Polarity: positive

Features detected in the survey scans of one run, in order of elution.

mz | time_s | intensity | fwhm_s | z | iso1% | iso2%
231.141 | 128 | 1.0e4 | 3 | - | - | -
384.115 | 128 | 2.3e4 | 2 | 1 | 17 | -
377.690 | 128 | 8.9e3 | 2 | 2 | 37 | -
239.969 | 128 | 6.6e3 | 3 | - | - | -
425.122 | 128 | 5.1e3 | 4 | - | - | -
301.697 | 128 | 4.2e3 | 2 | - | - | -
327.160 | 129 | 9.2e3 | 2 | 2 | 38 | -
252.071 | 129 | 4.5e3 | 2 | - | - | -
409.169 | 129 | 4.3e3 | 2 | 2 | 41 | -
347.851 | 129 | 3.4e4 | 2 | 3 | 52 | -
521.270 | 129 | 2.9e4 | 2 | 2 | 49 | -
344.684 | 129 | 1.4e4 | 2 | 2 | 25 | -
406.201 | 129 | 1.1e4 | 2 | 2 | 42 | -
407.211 | 129 | 9.3e3 | 2 | 2 | 39 | -
360.497 | 129 | 8.8e3 | 2 | 3 | 53 | -
540.242 | 129 | 6.8e3 | 2 | 2 | 50 | -
220.023 | 129 | 6.1e3 | 12 | - | - | -
456.245 | 129 | 6.1e3 | 3 | - | - | -
533.256 | 129 | 5.5e3 | 2 | 1 | 24 | -
201.123 | 129 | 5.1e3 | 2 | - | - | -
360.831 | 129 | 4.9e3 | 2 | 3 | 41 | -
419.136 | 129 | 4.2e3 | 2 | - | - | -
247.128 | 130 | 1.8e4 | 2 | 1 | 12 | -
363.658 | 130 | 3.9e3 | 2 | 2 | 34 | -
272.936 | 130 | 7.0e3 | 3 | - | - | -
236.070 | 130 | 5.0e3 | 2 | - | - | -
236.073 | 131 | 5.2e3 | 16 | - | - | -
506.259 | 131 | 5.0e3 | 2 | 1 | 17 | -
632.823 | 131 | 4.7e3 | 3 | 2 | 45 | -
632.569 | 131 | 4.1e3 | 2 | 2 | 106 | -
506.457 | 131 | 7.0e3 | 3 | - | - | -
506.661 | 131 | 6.0e3 | 2 | - | - | -
366.209 | 131 | 5.5e3 | 2 | 3 | 49 | -
218.151 | 131 | 5.4e3 | 83 | - | - | -
139.018 | 132 | 1.4e4 | 119 | - | - | -
202.013 | 132 | 6.8e3 | 117 | - | - | -
118.122 | 132 | 6.4e3 | 22 | - | - | -
207.111 | 132 | 7.0e3 | 2 | - | - | -
355.670 | 132 | 6.1e3 | 2 | 2 | 40 | -
284.168 | 132 | 4.0e3 | 2 | - | - | -
201.043 | 132 | 4.8e3 | 2 | - | - | -
516.764 | 133 | 7.3e3 | 2 | - | - | -
543.277 | 133 | 3.8e3 | 2 | 1 | 41 | -
334.162 | 133 | 1.9e4 | 2 | - | - | -
402.188 | 133 | 6.6e3 | 2 | 2 | 50 | -
120.080 | 133 | 5.5e3 | 3 | - | - | -
593.328 | 134 | 3.4e4 | 2 | 1 | 27 | -
446.259 | 134 | 2.1e4 | 2 | 1 | 19 | 5
316.143 | 134 | 1.9e4 | 2 | 2 | 33 | -
417.244 | 134 | 1.4e4 | 2 | 1 | 19 | -
349.207 | 134 | 4.4e3 | 2 | - | - | -
384.184 | 134 | 1.9e4 | 3 | 2 | 35 | -
517.261 | 134 | 1.9e4 | 2 | 1 | 22 | -
729.412 | 134 | 1.5e4 | 2 | 1 | 30 | 8
373.197 | 134 | 9.1e3 | 2 | 2 | 35 | -
630.347 | 134 | 7.5e3 | 2 | - | - | -
256.459 | 134 | 4.8e3 | 3 | 3 | 36 | -
356.206 | 134 | 4.6e3 | 2 | 2 | 43 | -
392.167 | 134 | 4.0e3 | 2 | 2 | 40 | -
472.756 | 134 | 8.2e3 | 2 | 2 | 52 | -
485.358 | 135 | 6.9e3 | 2 | 1 | 28 | -
585.288 | 135 | 4.6e3 | 3 | - | - | -
606.316 | 135 | 6.1e3 | 2 | 2 | 61 | -
621.760 | 135 | 5.8e3 | 2 | 2 | 78 | -
391.228 | 136 | 1.3e4 | 2 | 3 | 59 | -
270.191 | 136 | 4.4e3 | 2 | - | - | -
476.759 | 137 | 9.0e3 | 2 | 2 | 45 | -
326.098 | 137 | 8.6e3 | 2 | - | - | -
318.174 | 137 | 6.1e3 | 2 | 3 | 45 | -
304.112 | 137 | 4.3e3 | 2 | - | - | -
236.070 | 137 | 4.7e3 | 4 | - | - | -
272.936 | 138 | 7.3e3 | 10 | - | - | -
239.149 | 138 | 1.2e4 | 3 | - | - | -
262.133 | 138 | 7.3e3 | 3 | - | - | -
340.684 | 138 | 6.1e3 | 3 | 2 | 41 | -
201.110 | 138 | 4.1e3 | 2 | - | - | -
230.141 | 138 | 5.1e3 | 4 | - | - | -
298.097 | 138 | 3.2e4 | 5 | 1 | 12 | 4
142.976 | 138 | 1.6e4 | 25 | - | - | -
136.062 | 138 | 9.4e3 | 5 | - | - | -
239.966 | 138 | 8.1e3 | 11 | - | - | -
345.151 | 138 | 6.6e3 | 2 | - | - | -
70.012 | 138 | 6.2e3 | 112 | - | - | -
320.080 | 138 | 4.4e3 | 5 | - | - | -
440.875 | 139 | 4.3e3 | 2 | - | - | -
641.835 | 139 | 8.9e3 | 2 | 2 | 63 | -
428.227 | 139 | 6.8e3 | 2 | 3 | 65 | -
566.257 | 139 | 5.9e3 | 2 | 2 | 54 | -
375.188 | 139 | 4.3e3 | 2 | - | - | -
629.361 | 139 | 8.1e3 | 2 | 1 | 27 | -
537.786 | 140 | 3.9e3 | 2 | 2 | 66 | -
243.184 | 140 | 2.1e4 | 2 | 2 | 23 | -
346.223 | 140 | 1.2e4 | 2 | 1 | 18 | -
348.177 | 140 | 6.4e3 | 2 | - | - | -
434.570 | 140 | 5.9e3 | 2 | 3 | 74 | -
229.152 | 140 | 7.9e3 | 4 | - | - | -
170.060 | 141 | 3.1e4 | 2 | 1 | 11 | -
289.049 | 141 | 2.5e4 | 2 | - | - | -
159.092 | 141 | 2.2e4 | 2 | - | - | -
188.318 | 141 | 1.8e4 | 1 | - | - | -
132.081 | 141 | 1.7e4 | 2 | 1 | 12 | -
117.058 | 141 | 1.7e4 | 2 | - | - | -
227.078 | 141 | 1.5e4 | 1 | 1 | 12 | -
115.054 | 141 | 1.4e4 | 2 | 1 | 13 | -
622.327 | 141 | 1.3e4 | 2 | - | - | -
130.064 | 141 | 1.2e4 | 2 | 1 | 12 | -
142.065 | 141 | 1.1e4 | 2 | - | - | -
306.038 | 141 | 9.9e3 | 2 | 1 | 10 | -
622.075 | 141 | 9.8e3 | 2 | 2 | 97 | -
373.002 | 141 | 9.0e3 | 2 | 1 | 17 | -
243.044 | 141 | 8.9e3 | 3 | - | - | -
498.064 | 141 | 7.0e3 | 3 | - | - | -
145.084 | 141 | 6.9e3 | 1 | - | - | -
447.132 | 141 | 6.7e3 | 2 | - | - | -
302.081 | 141 | 6.7e3 | 2 | - | - | -
497.863 | 141 | 5.1e3 | 2 | - | - | -
498.265 | 141 | 4.4e3 | 3 | - | - | -
160.075 | 141 | 4.3e3 | 2 | - | - | -
622.828 | 141 | 4.7e3 | 3 | - | - | -
261.143 | 141 | 4.5e3 | 1 | - | - | -
590.311 | 142 | 2.5e4 | 2 | 1 | 6 | -
590.059 | 142 | 2.0e4 | 2 | 2 | 84 | -
472.451 | 142 | 8.3e3 | 3 | - | - | -
590.814 | 142 | 8.2e3 | 2 | - | - | -
472.252 | 142 | 7.0e3 | 3 | - | - | -
472.653 | 142 | 5.9e3 | 2 | - | - | -
416.247 | 142 | 4.7e3 | 2 | 2 | 49 | -
439.241 | 142 | 4.5e3 | 2 | 3 | 75 | -
786.411 | 142 | 4.3e3 | 3 | 3 | 132 | -
599.547 | 142 | 4.1e3 | 2 | 2 | 90 | -
708.361 | 142 | 1.6e4 | 2 | - | - | -
566.890 | 142 | 1.0e4 | 2 | - | - | -
708.109 | 142 | 1.0e4 | 2 | 2 | 116 | -
567.089 | 142 | 7.9e3 | 3 | - | - | -
566.689 | 142 | 6.8e3 | 3 | - | - | -
708.861 | 142 | 6.6e3 | 2 | - | - | -
599.797 | 142 | 5.9e3 | 2 | 2 | 37 | -
594.809 | 142 | 5.3e3 | 3 | 2 | 56 | -
567.291 | 142 | 4.7e3 | 2 | - | - | -
547.971 | 142 | 4.5e3 | 2 | - | - | -
422.149 | 142 | 4.0e3 | 2 | - | - | -
574.479 | 142 | 3.9e3 | 2 | - | - | -
734.301 | 143 | 1.6e4 | 2 | 1 | 29 | 9
386.628 | 143 | 1.4e4 | 2 | 2 | 32 | -
410.227 | 143 | 6.0e3 | 2 | 2 | 46 | -
316.141 | 143 | 5.0e3 | 2 | - | - | -
577.259 | 143 | 2.8e4 | 2 | 1 | 26 | 5
441.331 | 143 | 5.9e3 | 2 | 1 | 24 | -
221.169 | 143 | 4.4e3 | 2 | 2 | 26 | -
335.855 | 143 | 4.0e3 | 2 | - | - | -
114.091 | 143 | 1.2e4 | 2 | - | - | -
257.979 | 143 | 1.1e4 | 35 | - | - | -
401.222 | 143 | 9.2e3 | 2 | - | - | -
220.023 | 143 | 4.7e3 | 25 | - | - | -
281.113 | 143 | 4.4e3 | 2 | - | - | -
534.290 | 144 | 1.9e4 | 2 | 3 | 89 | -
400.970 | 144 | 1.0e4 | 2 | 2 | 41 | -
509.607 | 144 | 5.7e3 | 2 | 3 | 77 | -
438.258 | 144 | 4.2e3 | 2 | 2 | 46 | -
437.261 | 144 | 1.3e4 | 2 | 2 | 43 | -
525.285 | 144 | 4.9e3 | 2 | 3 | 73 | -
692.043 | 144 | 4.2e3 | 2 | 3 | 124 | -
573.304 | 144 | 5.8e3 | 2 | 2 | 58 | -
472.925 | 145 | 4.7e3 | 2 | 3 | 82 | -
346.223 | 145 | 4.3e3 | 2 | - | - | -
261.143 | 145 | 1.7e4 | 2 | - | - | -
466.921 | 145 | 7.5e3 | 2 | 3 | 76 | -
455.207 | 145 | 4.5e3 | 2 | 3 | 65 | -
442.557 | 146 | 3.2e4 | 2 | 3 | 71 | -
663.333 | 146 | 5.7e3 | 2 | 2 | 72 | -
676.334 | 146 | 5.0e3 | 3 | - | - | -
547.622 | 146 | 4.2e3 | 2 | - | - | -
558.287 | 146 | 6.0e3 | 3 | - | - | -
558.035 | 146 | 4.9e3 | 3 | 2 | 82 | -
305.157 | 146 | 3.1e4 | 2 | 1 | 10 | -
283.175 | 146 | 1.4e4 | 2 | 1 | 13 | -
288.169 | 146 | 4.6e3 | 2 | 2 | 33 | -
530.290 | 146 | 4.6e3 | 3 | 3 | 70 | -
464.571 | 147 | 9.0e3 | 3 | 3 | 78 | -
505.610 | 147 | 8.0e3 | 3 | - | - | -
475.916 | 147 | 4.5e3 | 2 | 3 | 77 | -
362.636 | 147 | 1.8e4 | 2 | 2 | 32 | -
272.936 | 147 | 7.8e3 | 5 | - | - | -
381.609 | 147 | 7.1e3 | 2 | 2 | 33 | -
504.934 | 147 | 1.1e4 | 2 | - | - | -
155.154 | 147 | 1.1e4 | 2 | 1 | 11 | -
513.261 | 147 | 4.4e3 | 2 | - | - | -
316.212 | 148 | 6.3e3 | 2 | 1 | 23 | -
548.950 | 148 | 4.1e3 | 3 | 3 | 83 | -
434.876 | 148 | 2.9e4 | 2 | 3 | 62 | -
651.806 | 149 | 2.3e4 | 2 | 2 | 70 | -
447.522 | 149 | 1.3e4 | 2 | 3 | 72 | -
670.782 | 149 | 4.7e3 | 2 | 2 | 67 | -
454.728 | 149 | 7.5e3 | 2 | 2 | 45 | -
461.250 | 149 | 7.5e3 | 2 | 3 | 80 | -
547.947 | 149 | 5.0e3 | 2 | 3 | 90 | -
691.368 | 149 | 4.3e3 | 2 | 2 | 75 | -
687.322 | 149 | 2.2e4 | 4 | 2 | 61 | -
471.204 | 149 | 1.6e4 | 2 | 3 | 64 | -
301.119 | 149 | 1.0e4 | 4 | 1 | 13 | -
